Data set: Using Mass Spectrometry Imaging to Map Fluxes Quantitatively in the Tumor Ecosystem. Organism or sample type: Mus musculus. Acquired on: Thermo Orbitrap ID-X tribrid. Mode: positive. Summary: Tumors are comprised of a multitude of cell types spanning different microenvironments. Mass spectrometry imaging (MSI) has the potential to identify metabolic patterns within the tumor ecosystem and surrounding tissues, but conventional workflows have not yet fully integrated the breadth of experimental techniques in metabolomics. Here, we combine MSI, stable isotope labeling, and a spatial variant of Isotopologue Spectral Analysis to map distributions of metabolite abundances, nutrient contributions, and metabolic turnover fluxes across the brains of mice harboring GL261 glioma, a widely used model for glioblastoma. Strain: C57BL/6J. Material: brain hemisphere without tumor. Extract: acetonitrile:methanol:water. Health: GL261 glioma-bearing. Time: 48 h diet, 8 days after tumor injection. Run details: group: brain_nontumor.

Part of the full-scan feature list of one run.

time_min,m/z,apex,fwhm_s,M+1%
5.71,152.071,7.0e3,24,-
5.71,236.938,7.0e3,24,-
5.71,312.117,6.9e3,17,-
5.71,330.073,6.3e3,51,-
5.71,257.149,6.2e3,18,-
5.71,617.179,6.2e3,15,-
5.71,451.928,6.2e3,23,-
5.71,240.142,6.2e3,34,-
5.71,651.567,6.2e3,28,-
5.71,148.097,5.9e3,15,-
5.71,129.102,5.8e3,9,-
5.71,427.378,5.8e3,26,-
5.71,151.061,5.7e3,8,-
5.71,115.087,5.7e3,21,-
5.71,354.908,5.5e3,15,-
5.71,213.037,5.5e3,15,-
5.71,113.071,5.3e3,13,-
5.71,78.009,4.3e3,15,-
5.71,172.097,4.3e3,13,-
5.71,373.950,4.2e3,15,-
5.71,423.183,3.9e3,15,-
5.71,100.039,3.9e3,11,-
5.71,233.063,3.9e3,11,-
5.71,147.080,3.6e3,19,-
5.71,157.170,3.5e3,25,-
5.71,236.076,3.5e3,21,-
5.71,416.028,3.5e3,13,-
5.71,630.848,3.4e3,11,-
5.71,415.211,3.4e3,15,-
5.71,254.948,3.3e3,15,-
5.71,192.138,3.1e3,21,-
5.71,228.196,2.9e3,13,-
5.71,97.065,2.7e3,15,-
5.71,106.086,2.4e3,19,-
5.74,259.045,1.7e4,11,-
5.74,474.894,8.1e3,15,-
5.74,389.104,8.0e3,12,-
5.74,547.915,7.1e3,15,-
5.74,147.984,6.0e3,13,-
5.74,281.027,5.5e3,10,-
5.74,210.133,3.6e3,19,-
5.74,299.110,3.4e3,17,-
5.74,212.053,2.7e3,19,-
5.77,122.095,2.2e4,30,-
5.77,188.101,4.9e3,10,-
5.77,330.130,3.0e3,10,-
5.81,123.055,4.0e4,34,-
5.81,365.113,3.7e4,12,12
5.81,116.143,2.7e4,28,-
5.81,176.128,2.1e4,8,-
5.81,247.129,1.1e4,15,-
5.81,204.123,1.0e4,12,-
5.81,106.053,8.2e3,15,-
5.81,86.096,6.6e3,15,-
5.81,391.961,6.4e3,19,-
5.81,151.096,5.7e3,15,-
5.81,387.094,4.8e3,8,-
5.81,107.060,4.5e3,17,-
5.81,163.133,4.0e3,12,-
5.81,396.916,2.9e3,12,-
5.81,169.086,2.8e3,15,-
5.81,680.480,2.2e3,12,-
5.81,792.554,2.2e3,12,-
5.84,168.076,2.1e4,8,-
5.84,126.066,1.4e4,8,-
5.84,406.132,1.3e4,10,-
5.84,114.091,1.2e4,15,-
5.84,103.075,7.9e3,19,-
5.84,552.871,7.3e3,13,-
5.84,93.045,7.2e3,13,-
5.84,118.065,6.5e3,17,-
5.84,259.129,6.3e3,10,-
5.84,80.045,5.8e3,19,-
5.84,382.877,4.9e3,12,-
5.84,128.953,4.8e3,8,-
5.84,194.117,4.8e3,10,-
5.84,534.860,4.5e3,15,-
5.84,468.941,4.3e3,12,-
5.84,160.097,3.9e3,10,-
5.84,276.930,3.7e3,19,-
5.84,152.107,2.1e3,13,-
5.87,74.060,2.8e4,10,-
5.87,188.103,2.4e4,10,-
5.87,100.076,7.7e3,12,-
5.87,72.081,7.6e3,15,-
5.87,111.055,7.4e3,15,-
5.87,222.097,3.8e3,13,-
5.87,384.150,3.8e3,10,-
5.87,288.289,2.3e3,13,-
5.87,180.102,2.1e3,8,-
5.90,127.073,4.0e4,15,-
5.90,102.054,2.6e4,8,-
5.90,216.087,1.5e4,10,-
5.90,290.080,1.5e4,8,-
5.90,274.187,7.1e3,8,-
5.90,596.217,7.0e3,10,-
5.90,171.076,5.0e3,10,-
5.90,96.044,4.3e3,26,-
5.90,115.050,3.8e3,8,-
5.90,124.087,3.5e3,21,-
